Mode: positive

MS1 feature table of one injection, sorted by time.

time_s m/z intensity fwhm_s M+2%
1004 539.498 3.3e1 10 -
1004 642.546 2.9e1 4 -
1004 692.664 2.4e1 5 -
1004 598.462 1.9e1 4 -
1005 566.524 6.4e1 5 -
1005 650.614 5.2e1 10 -
1005 562.501 3.7e1 8 -
1005 588.500 3.7e1 5 -
1005 625.593 3.0e1 6 -
1005 215.121 2.9e1 5 -
1005 621.401 2.7e1 5 -
1005 534.459 2.7e1 5 -
1005 600.509 2.6e1 5 -
1005 102.094 1.9e1 7 -
1005 550.505 5.6e1 5 -
1005 617.536 2.7e1 4 -
1006 596.574 5.3e1 3 -
1006 638.618 4.4e1 4 -
1006 229.136 3.2e1 6 -
1006 700.594 2.5e1 5 -
1006 730.681 2.0e1 4 -
1006 170.098 1.5e1 6 -
1006 540.511 4.7e1 3 -
1006 644.569 4.1e1 10 -
1006 623.593 3.3e1 6 -
1007 564.515 7.0e1 9 -
1007 606.563 6.9e1 4 -
1007 646.587 5.4e1 17 -
1007 593.549 3.3e1 3 -
1007 510.474 2.9e1 9 -
1007 575.498 2.8e1 8 -
1007 549.471 2.6e1 4 -
1007 566.143 2.1e1 4 -
1007 596.560 6.5e1 4 -
1007 634.584 5.8e1 14 -
1007 144.987 5.2e1 47 -
1007 664.618 5.0e1 3 -
1007 519.110 4.2e1 5 -
1007 574.495 3.8e1 8 -
1007 557.069 3.2e1 2 -
1007 659.580 2.7e1 3 -
1007 506.438 1.9e1 7 -
1007 675.619 1.6e1 4 -
1008 550.148 7.3e1 5 -
1008 608.575 6.5e1 7 -
1008 602.520 4.8e1 13 -
1008 553.512 3.1e1 12 -
1008 563.483 2.3e1 4 -
1008 712.613 2.1e1 10 -
1008 588.515 4.5e1 16 -
1008 680.635 3.5e1 4 -
1008 600.498 3.2e1 5 -
1009 538.500 5.6e1 20 -
1009 540.502 4.4e1 4 -
1009 652.616 3.8e1 4 -
1009 512.475 3.1e1 12 -
1009 494.444 2.6e1 9 -
1009 508.452 2.6e1 3 -
1009 765.451 2.6e1 7 -
1009 618.549 5.8e1 5 -
1009 536.489 3.5e1 5 -
1009 124.092 1.5e1 7 -
1010 660.597 5.1e1 10 -
1010 567.534 4.1e1 4 -
1010 526.503 3.9e1 6 -
1010 581.552 2.7e1 4 -
1010 732.680 1.9e1 5 -
1010 544.456 1.7e1 9 -
1010 720.659 1.7e1 6 -
1010 441.281 4.8e1 8 -
1010 672.591 4.3e1 7 -
1010 554.526 4.3e1 11 -
1010 621.551 4.1e1 5 -
1010 676.616 3.9e1 5 -
1010 551.497 3.7e1 13 -
1010 158.967 3.4e1 14 -
1010 525.493 2.5e1 11 -
1010 504.417 1.5e1 11 -
1010 483.441 1.5e1 4 -
1011 688.623 3.4e1 10 -
1011 561.483 2.6e1 4 -
1011 182.194 2.5e1 4 -
1011 665.632 2.2e1 11 -
1011 498.479 1.9e1 8 -
1011 674.611 4.8e1 7 -
1011 630.557 3.9e1 8 -
1011 537.478 3.4e1 4 -
1011 649.613 3.2e1 4 -
1011 714.624 2.1e1 8 -
1011 623.473 2.0e1 8 -
1012 616.530 4.8e1 9 -
1012 678.639 3.7e1 4 -
1012 549.476 2.5e1 2 -
1012 522.467 3.0e1 6 -
1012 734.687 2.2e1 6 -
1012 542.519 2.1e1 8 -
1012 659.581 2.0e1 4 -
1012 556.433 1.5e1 6 -
1013 652.611 4.8e1 7 -
1013 539.511 2.8e1 4 -
1013 686.622 2.7e1 4 -
1013 507.448 1.7e1 2 -
1013 604.542 5.8e1 8 -
1013 674.596 4.1e1 8 -
1013 621.396 2.8e1 5 -
1013 102.133 2.5e1 12 -
1013 700.627 2.5e1 6 -
1013 496.458 2.2e1 4 -
1013 498.470 2.1e1 4 -
1014 594.556 7.8e1 11 -
1014 273.163 4.5e1 10 -
1014 469.897 2.6e1 6 -
1014 647.587 2.4e1 4 -
1014 689.614 2.1e1 3 -
1014 606.551 7.5e1 8 -
1014 648.590 6.5e1 5 -
1014 265.956 5.5e1 7 -
1014 614.516 4.2e1 8 -
1014 591.538 3.5e1 6 -
1014 304.964 2.5e1 5 -
1014 103.960 1.8e1 12 -
1014 541.525 1.5e1 6 -
1015 632.574 5.7e1 6 -
1015 622.583 5.6e1 6 -
1015 226.947 5.4e1 10 -
1015 638.611 4.1e1 5 -
1015 556.541 2.2e1 5 -
1015 730.663 1.9e1 6 -
1015 657.567 1.8e1 9 -
1015 744.687 1.6e1 5 -
1015 566.530 6.3e1 17 -
1015 592.534 6.3e1 8 -
1015 564.517 5.9e1 7 -
1015 536.486 4.4e1 6 -
1015 704.662 3.2e1 5 -
1015 533.441 1.8e1 4 -
1016 608.558 6.7e1 4 -
1016 593.545 4.2e1 4 -
1016 581.543 3.4e1 4 -
1016 587.490 2.8e1 4 -
1016 549.480 2.7e1 5 -
1016 146.984 2.3e1 11 -
1016 645.571 2.0e1 9 -
1016 706.658 1.5e1 4 -
1016 590.524 5.4e1 8 -
1016 646.577 5.3e1 14 -
1016 595.556 4.5e1 9 -
1016 548.486 4.3e1 16 -
1016 588.503 3.8e1 6 -
1016 215.124 3.6e1 4 -
1016 510.477 3.0e1 5 -
1016 574.480 2.8e1 4 -
1016 684.593 2.5e1 4 -
1016 482.440 2.5e1 6 -
1016 430.889 2.4e1 5 -
1016 611.593 2.1e1 8 -
1017 567.520 3.7e1 5 -
1017 547.456 2.3e1 5 -
1017 102.096 1.6e1 6 -
1017 590.517 4.8e1 3 -
1018 952.517 6.9e1 4 -
1018 1027.483 6.0e1 3 -
1018 587.481 2.2e1 4 -
1019 251.176 7.1e1 4 -
1019 211.163 3.4e1 2 -
1019 284.173 8.1e1 4 -
1019 198.184 2.6e1 4 -
1019 573.459 2.3e1 4 -
1020 1274.814 8.1e1 4 41
1020 342.042 7.3e1 4 -
1020 392.294 6.9e1 3 -
1020 376.302 6.5e1 3 -
1020 240.227 6.2e1 4 -
1020 268.254 5.3e1 3 -
1020 254.243 5.2e1 5 -
1020 284.177 5.1e1 4 -
1020 282.268 4.8e1 3 -
1020 175.146 3.6e1 4 -
1020 561.466 3.1e1 10 -
1020 352.307 2.3e1 3 -
1020 211.169 3.9e1 2 -
1020 424.279 1.6e1 3 -
1021 649.606 7.1e1 5 -
1021 593.362 4.5e1 4 -
1021 869.373 2.0e1 4 -
1021 775.501 1.9e1 4 -
1021 968.533 4.0e1 7 -
1021 1024.569 3.4e1 5 -
1021 821.468 3.3e1 6 -
1021 1095.454 2.8e1 4 -
1021 629.542 1.8e1 4 -
1022 1066.477 6.1e1 7 -
1022 975.486 5.6e1 7 -
1022 963.505 5.1e1 5 -
1022 540.518 4.8e1 4 -
1022 522.463 3.7e1 6 -
1022 589.505 3.1e1 8 -
1022 504.408 1.5e1 3 -
1022 650.616 8.1e1 4 -
1022 915.382 5.3e1 9 -
1022 1067.494 4.4e1 6 -
1022 532.448 3.0e1 5 -
1022 414.252 2.6e1 4 -
1022 427.277 2.2e1 6 -
1023 636.606 6.6e1 3 -
1023 660.594 6.5e1 7 -
1023 652.627 4.8e1 5 -
1023 927.422 3.1e1 3 -
1023 615.513 3.1e1 7 -
1023 525.481 2.6e1 5 -
1023 1021.557 2.4e1 6 -
1023 701.604 2.1e1 5 -
1023 103.960 1.6e1 5 -
1023 564.500 8.3e1 4 -
1023 590.528 7.2e1 5 -
1023 789.457 4.2e1 3 -
1023 1007.490 3.2e1 9 -
1023 182.190 3.1e1 12 -
1023 887.395 2.5e1 4 -
1023 528.503 1.9e1 2 -
1024 616.532 5.7e1 11 -
1024 688.619 5.2e1 23 -
1024 563.482 4.4e1 8 -
1024 637.601 3.8e1 6 -
1024 663.631 3.4e1 3 -
1024 665.619 3.4e1 5 -
1024 586.493 3.3e1 10 -
1024 887.382 2.4e1 5 -
1024 721.526 2.1e1 6 -
1024 746.714 1.7e1 4 -
1024 634.584 8.2e1 9 -
1024 632.569 7.9e1 3 -
1024 604.540 7.5e1 10 -
1024 552.513 7.3e1 32 -
1024 550.500 5.9e1 6 -
1024 575.485 3.9e1 9 -
1024 494.445 2.6e1 5 -
1024 102.135 2.4e1 4 -
1024 921.381 2.4e1 7 -
1024 619.408 2.4e1 3 -
1025 536.485 5.8e1 8 -
1025 621.587 3.5e1 5 -
1025 524.489 5.0e1 9 -
1025 623.589 4.4e1 4 -
1025 692.631 3.9e1 5 -
1025 146.981 3.6e1 6 -
1025 570.444 2.7e1 6 -
1025 1001.434 2.4e1 4 -
1026 582.559 8.2e1 20 -
1026 751.475 7.6e1 6 -
1026 610.571 6.6e1 4 -
1026 562.496 6.1e1 12 -
1026 602.527 5.5e1 8 -
1026 522.472 4.5e1 11 -
1026 510.468 4.1e1 12 -
1026 601.495 2.9e1 5 -
1026 859.548 2.8e1 4 -
1026 399.295 2.5e1 5 -
1026 492.418 2.2e1 6 -
1026 650.601 7.1e1 16 -
1026 678.641 4.5e1 6 -
1026 656.563 3.8e1 7 -
1026 827.342 3.1e1 7 -
1026 559.462 3.0e1 4 -
1026 787.321 1.9e1 8 -
1027 606.551 8.0e1 6 -
1027 663.414 7.6e1 4 -
1027 596.562 7.5e1 5 -
1027 680.429 2.4e1 4 -
1027 571.455 2.3e1 4 -
1027 1104.657 1.9e1 4 -
1027 801.488 7.1e1 3 -
1027 538.496 6.9e1 15 -
1027 694.448 6.2e1 4 -
1027 624.591 6.1e1 7 -
1027 273.159 5.0e1 7 -
1027 581.547 4.9e1 21 -
1027 512.484 3.6e1 5 -
1027 506.443 2.7e1 3 -
1027 511.472 2.1e1 9 -
1028 605.544 4.5e1 7 -
1028 539.502 4.1e1 4 -
1028 693.651 2.2e1 7 -
1028 676.621 6.2e1 12 -
1028 674.610 5.6e1 11 -
1028 644.575 5.6e1 4 -
1028 591.521 4.2e1 7 -
1028 570.557 3.4e1 4 -
1028 689.633 3.2e1 5 -
1028 229.134 3.0e1 12 -
1028 469.894 2.8e1 5 -
1028 612.486 2.8e1 3 -
1028 653.627 2.7e1 7 -
1028 545.437 2.6e1 4 -
1029 442.278 8.0e1 17 -
1029 539.490 3.6e1 15 -
1029 362.909 3.1e1 4 -
1029 686.159 2.9e1 5 -
1029 401.920 2.1e1 7 -
1029 869.379 2.1e1 4 -
1029 731.684 2.0e1 3 -
1029 149.934 1.6e1 9 -
1029 696.650 1.4e1 4 -
1029 684.154 5.3e1 9 -
1029 686.620 4.5e1 8 -
1029 649.594 4.5e1 6 -
1029 553.517 4.1e1 4 -
1029 642.552 4.1e1 5 -
1029 685.159 4.1e1 6 -
1029 600.498 3.8e1 6 -
1029 597.572 3.6e1 9 -
1029 182.189 3.5e1 6 -
1029 730.670 2.7e1 2 -
1030 554.530 6.1e1 13 -
1030 598.476 2.2e1 5 -
1030 590.532 6.2e1 5 -
1030 538.505 5.9e1 6 -
1030 664.617 5.6e1 10 -
1030 574.496 4.7e1 9 -
1030 635.587 4.3e1 8 -
1030 508.452 4.2e1 13 -
1030 645.551 3.4e1 2 -
1030 546.462 3.2e1 5 -
1030 587.485 2.3e1 4 -
1030 557.441 2.1e1 4 -
1030 422.322 2.0e1 5 -
1031 577.509 4.8e1 10 -
1031 702.637 3.5e1 8 -
1031 604.532 7.2e1 7 -
1031 961.505 6.6e1 5 -
1031 550.498 6.4e1 10 -
1031 609.572 5.4e1 10 -
1031 647.589 4.6e1 8 -
1031 672.606 4.5e1 4 -
1031 600.509 4.2e1 6 -
1031 859.533 3.5e1 3 -
1031 401.907 2.0e1 2 -
1032 618.551 7.8e1 12 -
1032 610.579 7.3e1 11 -
1032 602.518 6.1e1 3 -
1032 595.569 4.6e1 10 -
1032 565.507 4.5e1 9 -
1032 420.299 4.4e1 7 -
1032 551.502 4.3e1 12 -
1032 422.313 3.6e1 6 -
1032 518.441 2.1e1 8 -
1032 652.620 6.0e1 10 -
1032 625.596 4.2e1 6 -
1032 520.450 3.1e1 13 -
1032 631.549 2.9e1 6 -
1032 801.479 2.4e1 5 -
1032 687.611 2.1e1 4 -
1033 648.599 7.8e1 14 -
1033 421.309 7.5e1 7 -
1033 660.601 6.8e1 6 -
1033 593.543 5.2e1 5 -
1033 534.469 4.8e1 8 -
1033 605.533 4.8e1 9 -
1033 692.653 4.2e1 4 -
1033 704.648 3.9e1 9 -
1033 496.450 3.7e1 5 -
1033 146.984 3.0e1 22 -
1033 687.602 2.8e1 8 -
1033 528.518 2.1e1 5 -
1034 637.607 4.5e1 8 -
1034 698.583 2.6e1 4 -
1034 304.963 2.5e1 19 -
1034 646.581 6.6e1 8 -
1034 430.891 5.7e1 11 -
1034 686.607 3.8e1 11 -
1034 675.590 2.9e1 5 -
1034 555.530 2.8e1 4 -
1035 564.513 7.9e1 16 -
1035 524.482 5.1e1 8 -
1035 700.620 3.7e1 7 -
1035 532.451 3.7e1 12 -
1035 603.526 3.2e1 6 -
1035 182.191 3.1e1 4 -
1035 730.659 2.9e1 5 -
1035 512.487 2.8e1 3 -
1035 679.642 2.5e1 7 -
1035 509.461 2.1e1 4 -
1035 664.629 6.7e1 4 -
1035 540.517 5.7e1 16 -
1035 658.571 4.9e1 15 -
1035 623.410 4.4e1 5 -
1035 802.480 1.7e1 6 -
1035 543.432 1.7e1 7 -
1035 746.711 1.7e1 5 -
1035 217.095 1.7e1 7 -
1035 103.959 1.5e1 4 -
1036 576.509 7.4e1 14 -
1036 672.590 5.0e1 11 -
1036 561.475 4.2e1 9 -
1036 589.493 4.1e1 3 -
1036 694.647 3.6e1 4 -
1036 547.460 3.4e1 11 -
1036 706.660 3.1e1 6 -
1036 712.624 2.5e1 4 -
1036 640.640 2.3e1 5 -
